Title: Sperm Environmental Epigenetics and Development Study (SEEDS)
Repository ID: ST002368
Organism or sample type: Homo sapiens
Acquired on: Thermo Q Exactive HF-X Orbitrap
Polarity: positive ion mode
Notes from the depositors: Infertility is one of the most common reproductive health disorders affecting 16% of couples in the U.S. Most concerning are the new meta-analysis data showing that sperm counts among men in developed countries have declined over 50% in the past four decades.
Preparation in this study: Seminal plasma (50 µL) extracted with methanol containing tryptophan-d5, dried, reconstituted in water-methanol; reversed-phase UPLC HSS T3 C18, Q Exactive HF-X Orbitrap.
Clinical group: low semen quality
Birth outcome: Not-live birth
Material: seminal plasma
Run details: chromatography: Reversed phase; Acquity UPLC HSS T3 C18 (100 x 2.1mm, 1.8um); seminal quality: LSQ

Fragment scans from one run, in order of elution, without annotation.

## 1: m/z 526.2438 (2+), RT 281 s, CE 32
[84.0447,77] / [84.0811,50] / [86.0964,22] / [101.0713,24] / [102.0549,26] / [110.0718,74] / [129.1026,76] / [181.0623,25] / [210.1164,27] / [227.0646,22] / [233.1125,23] / [337.1511,50] / [355.1609,100] / [383.1573,33] / [504.7661,58] / [505.2496,31] / [517.2413,40] / [633.3093,38]

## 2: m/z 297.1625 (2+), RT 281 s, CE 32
[84.0809,14] / [110.0716,12] / [242.1544,4] / [243.1782,8] / [251.1749,9] / [256.1507,5] / [265.0209,6] / [265.1634,22] / [265.6623,7] / [273.6768,6] / [274.1615,22] / [274.6634,6] / [281.0512,22] / [283.0303,16] / [288.1583,6] / [297.1624,24] / [299.0618,100] / [308.2222,7]

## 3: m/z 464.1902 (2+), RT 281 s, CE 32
[70.0653,52] / [72.0809,54] / [84.0445,41] / [84.0810,23] / [86.0965,63] / [110.0714,36] / [129.1027,22] / [136.0754,17] / [342.1571,20] / [396.6456,18] / [399.6697,20] / [405.6504,37] / [414.6581,32] / [425.8674,32] / [455.1859,77] / [455.6825,32] / [464.1897,100] / [638.2973,34]

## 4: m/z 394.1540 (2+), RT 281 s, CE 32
[60.0444,15] / [70.0651,33] / [72.0808,12] / [74.0598,20] / [84.0445,31] / [84.0810,51] / [86.0963,26] / [87.0552,23] / [88.0388,26] / [102.0557,24] / [110.0714,100] / [120.0655,46] / [129.1030,32] / [130.0657,47] / [136.0757,28] / [159.0915,14] / [217.9609,15] / [253.0945,16]

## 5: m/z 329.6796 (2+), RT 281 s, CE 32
[70.0653,68] / [84.0446,28] / [84.0813,20] / [86.0966,100] / [98.9853,18] / [102.0547,17] / [110.0716,95] / [130.0507,24] / [148.0607,43] / [156.0770,15] / [172.0051,16] / [191.1065,17] / [197.1037,28] / [214.1309,34] / [215.9960,44] / [277.4859,23] / [327.2145,32] / [511.3072,16]

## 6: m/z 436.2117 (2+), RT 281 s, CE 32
[72.0809,100] / [84.0445,25] / [84.0808,21] / [101.0709,10] / [118.0863,23] / [129.1023,67] / [226.1191,12] / [233.1128,12] / [239.1504,16] / [240.1342,19] / [337.1507,33] / [355.1611,55] / [361.2083,18] / [383.1581,12] / [471.2557,9] / [472.2405,13] / [489.2647,11] / [754.3329,10]

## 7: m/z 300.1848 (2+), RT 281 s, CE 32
[70.0651,11] / [84.0442,7] / [86.0966,27] / [112.0876,7] / [157.0971,6] / [166.1136,12] / [175.1201,5] / [185.0933,8] / [222.6567,16] / [243.6427,52] / [244.1461,14] / [268.0167,5] / [282.0497,34] / [284.0369,15] / [286.0292,7] / [291.6731,7] / [300.1827,100] / [302.0598,32]

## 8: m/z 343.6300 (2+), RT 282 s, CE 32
[84.0808,3] / [86.0966,19] / [87.0554,20] / [88.0395,7] / [110.0713,5] / [130.0661,4] / [141.1027,5] / [156.1023,4] / [159.0921,3] / [165.0554,3] / [183.1128,7] / [201.1236,100] / [202.1271,5] / [229.1183,26] / [305.5995,4] / [308.1189,3] / [320.1759,4] / [326.1216,4]

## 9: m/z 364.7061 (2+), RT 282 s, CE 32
[70.0654,28] / [72.0814,24] / [77.6656,13] / [84.0447,34] / [84.0813,36] / [86.0968,32] / [110.0720,35] / [112.1127,16] / [128.0712,17] / [129.1024,19] / [132.1034,15] / [136.0483,28] / [287.1812,15] / [296.9315,16] / [300.1777,30] / [302.8328,14] / [308.1649,39] / [364.7069,100]

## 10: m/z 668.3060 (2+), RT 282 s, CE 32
[101.0710,40] / [102.0547,23] / [106.0506,27] / [110.0718,36] / [129.1019,44] / [141.0663,35] / [159.0770,42] / [175.0723,27] / [187.0710,40] / [193.0824,62] / [216.0984,44] / [303.1302,20] / [355.1602,22] / [615.7878,26] / [659.3046,35] / [659.8050,28] / [668.3072,100] / [928.4259,34]

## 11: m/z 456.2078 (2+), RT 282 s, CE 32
[72.0809,30] / [84.0446,25] / [84.0809,14] / [86.0965,17] / [101.0706,6] / [102.0550,17] / [110.0713,26] / [129.1027,23] / [201.1241,19] / [267.0594,8] / [355.1619,12] / [391.6856,8] / [397.6701,15] / [406.6757,11] / [447.2012,72] / [447.7027,22] / [456.2065,100] / [667.3431,7]

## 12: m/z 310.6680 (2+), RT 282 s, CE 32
[72.0809,24] / [84.0444,15] / [110.0717,32] / [136.0757,18] / [147.0766,17] / [156.0764,10] / [238.1397,11] / [247.1462,15] / [256.1501,19] / [256.6617,13] / [265.6683,10] / [270.1490,15] / [278.6589,11] / [279.1533,20] / [287.6653,47] / [288.1647,17] / [301.6635,13] / [310.6682,100]

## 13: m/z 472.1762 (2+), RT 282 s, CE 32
[72.0810,71] / [84.0445,47] / [84.0810,58] / [86.0966,21] / [102.0552,15] / [110.0717,100] / [129.1024,71] / [136.0770,15] / [156.0773,16] / [201.1240,24] / [240.1340,18] / [244.0797,20] / [251.1366,25] / [355.1573,14] / [404.6309,13] / [454.1591,25] / [463.1717,40] / [463.6725,19]

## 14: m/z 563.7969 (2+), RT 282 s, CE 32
[84.0445,31] / [84.0809,50] / [86.0965,14] / [106.0500,25] / [110.0715,43] / [129.1023,66] / [141.1024,10] / [157.0969,12] / [185.0923,20] / [186.0885,12] / [217.0815,10] / [240.1358,14] / [260.1241,97] / [555.2868,9] / [563.7966,100] / [678.3286,11] / [867.4700,37] / [868.4771,11]

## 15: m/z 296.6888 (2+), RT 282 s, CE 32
[84.0807,9] / [110.0715,5] / [242.6750,4] / [243.1766,4] / [250.6677,3] / [264.1658,3] / [264.6678,7] / [265.0215,7] / [265.1713,8] / [266.9998,3] / [273.1709,8] / [273.6746,5] / [274.1692,4] / [281.0512,22] / [283.0300,15] / [296.6852,14] / [299.0617,100] / [308.2213,3]

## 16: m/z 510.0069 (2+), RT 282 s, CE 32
[72.0810,10] / [84.0445,35] / [84.0809,50] / [86.0965,28] / [101.0707,12] / [105.0670,8] / [110.0715,100] / [129.1023,40] / [166.0615,13] / [195.0872,10] / [251.1499,16] / [481.7349,9] / [481.9841,10] / [501.2531,9] / [505.5049,21] / [505.7536,22] / [506.0034,14] / [510.0139,20]

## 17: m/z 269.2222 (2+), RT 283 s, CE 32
[58.0652,16] / [81.0699,9] / [84.0812,23] / [98.0963,6] / [99.0805,6] / [110.0710,6] / [112.1122,29] / [208.9903,7] / [214.1708,5] / [251.7030,18] / [252.2043,7] / [260.2111,16] / [260.7094,68] / [261.2104,21] / [269.2220,100] / [391.2923,6] / [409.3065,14] / [480.3776,7]

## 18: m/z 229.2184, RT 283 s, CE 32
[69.0701,3] / [70.0653,8] / [86.0965,57] / [116.0707,100]

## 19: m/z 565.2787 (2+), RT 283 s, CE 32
[84.0445,17] / [84.0809,46] / [86.0966,24] / [110.0716,100] / [129.1024,83] / [130.0499,21] / [147.0764,28] / [158.0928,28] / [185.0929,11] / [186.0888,26] / [234.1087,22] / [260.1241,43] / [261.1275,16] / [266.1625,14] / [555.8048,13] / [556.2980,14] / [868.4708,11] / [869.4777,12]

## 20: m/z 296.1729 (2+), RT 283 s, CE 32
[84.0809,82] / [110.0714,26] / [130.0864,15] / [156.0760,15] / [242.1706,42] / [250.1673,37] / [250.6696,13] / [264.1652,79] / [264.6672,28] / [265.1692,13] / [272.6757,11] / [273.1719,39] / [273.6747,16] / [281.0522,20] / [283.0300,17] / [299.0621,100] / [306.2061,44] / [435.2839,14]

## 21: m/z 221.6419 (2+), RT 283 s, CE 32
[70.0652,66] / [84.9597,21] / [86.0968,32] / [116.0709,100] / [126.0555,21] / [138.0530,33] / [144.0655,12] / [155.0813,10] / [161.0138,10] / [161.9614,8] / [165.0651,8] / [168.0650,10] / [176.1077,9] / [197.1041,84] / [204.0889,7] / [214.1301,84] / [299.2192,16] / [327.2133,13]

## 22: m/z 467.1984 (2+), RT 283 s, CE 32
[70.0654,8] / [72.0808,13] / [84.0444,20] / [84.0808,27] / [86.0967,50] / [88.0394,29] / [110.0715,57] / [129.0664,19] / [129.1028,15] / [130.0508,9] / [141.1028,13] / [156.1033,9] / [183.1133,10] / [201.1233,100] / [202.1275,10] / [229.1182,9] / [431.2135,18] / [431.5476,12]

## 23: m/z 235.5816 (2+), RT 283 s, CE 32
[70.0652,8] / [86.0966,20] / [169.0621,9] / [178.0694,27] / [187.0734,100] / [187.5744,14] / [190.5659,8] / [199.5719,18] / [206.0641,8] / [207.0308,22] / [225.0193,12] / [235.5805,46] / [243.0289,10] / [270.0406,7] / [284.0910,9] / [302.1021,7] / [355.1317,10] / [373.1428,8]

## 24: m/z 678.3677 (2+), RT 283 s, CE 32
[110.0715,19] / [129.1024,18] / [130.0500,5] / [147.0766,6] / [201.1236,19] / [229.1180,6] / [234.1091,6] / [266.1620,6] / [343.1611,8] / [414.1982,7] / [561.8150,4] / [564.3068,5] / [605.3316,4] / [669.3635,4] / [669.8653,5] / [678.3687,100] / [692.3945,3] / [829.4536,4]

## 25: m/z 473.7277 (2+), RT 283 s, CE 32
[72.0809,60] / [84.0445,27] / [84.0809,19] / [101.0710,14] / [102.0550,38] / [118.0863,19] / [124.0395,22] / [129.1024,58] / [141.0660,77] / [159.0766,100] / [187.0717,66] / [226.1186,14] / [239.1503,21] / [240.1338,25] / [355.1614,16] / [361.2081,24] / [380.6957,17] / [760.3845,34]

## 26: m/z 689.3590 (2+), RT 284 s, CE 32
[110.0715,6] / [129.1025,5] / [147.0766,2] / [201.1235,14] / [229.1178,3] / [256.0879,2] / [343.1625,4] / [414.1970,3] / [575.3088,2] / [586.2903,2] / [631.8436,3] / [680.3539,2] / [680.8474,4] / [689.3596,100] / [714.3837,3] / [851.4371,5] / [876.3993,3] / [876.8953,3]

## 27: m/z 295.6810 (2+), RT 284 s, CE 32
[84.0446,32] / [84.0809,57] / [86.0964,28] / [102.0546,12] / [110.0715,17] / [120.0810,62] / [130.0863,14] / [152.1073,33] / [166.0866,82] / [231.1115,58] / [242.1716,28] / [250.1669,31] / [264.1652,70] / [264.6647,21] / [273.1695,23] / [277.1160,64] / [295.6813,100] / [306.2044,38]

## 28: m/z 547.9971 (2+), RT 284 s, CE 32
[84.0808,20] / [88.0396,11] / [110.0714,38] / [127.0869,17] / [129.1024,38] / [130.0501,16] / [141.1025,22] / [147.0766,24] / [169.0971,20] / [186.1239,100] / [214.1187,27] / [541.6138,10] / [591.3010,11] / [664.3333,16] / [664.8354,10] / [713.8731,52] / [714.3674,41] / [714.8585,16]

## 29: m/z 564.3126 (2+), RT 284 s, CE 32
[84.0448,7] / [84.0808,16] / [86.0963,8] / [110.0715,35] / [129.1024,33] / [130.0501,8] / [141.0681,5] / [147.0764,10] / [158.0926,12] / [186.0879,12] / [234.1087,8] / [260.1241,17] / [266.1615,6] / [415.2304,6] / [555.3037,5] / [555.7982,8] / [564.3108,100] / [867.4763,7]

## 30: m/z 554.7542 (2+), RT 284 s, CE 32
[84.0446,58] / [84.0808,41] / [102.0549,38] / [110.0716,80] / [129.1022,48] / [130.0502,45] / [141.0660,58] / [141.1024,26] / [147.0768,43] / [159.0766,78] / [186.1239,100] / [187.0721,59] / [201.1244,31] / [214.1174,26] / [452.7161,32] / [545.7482,24] / [724.8644,69] / [725.3579,53]
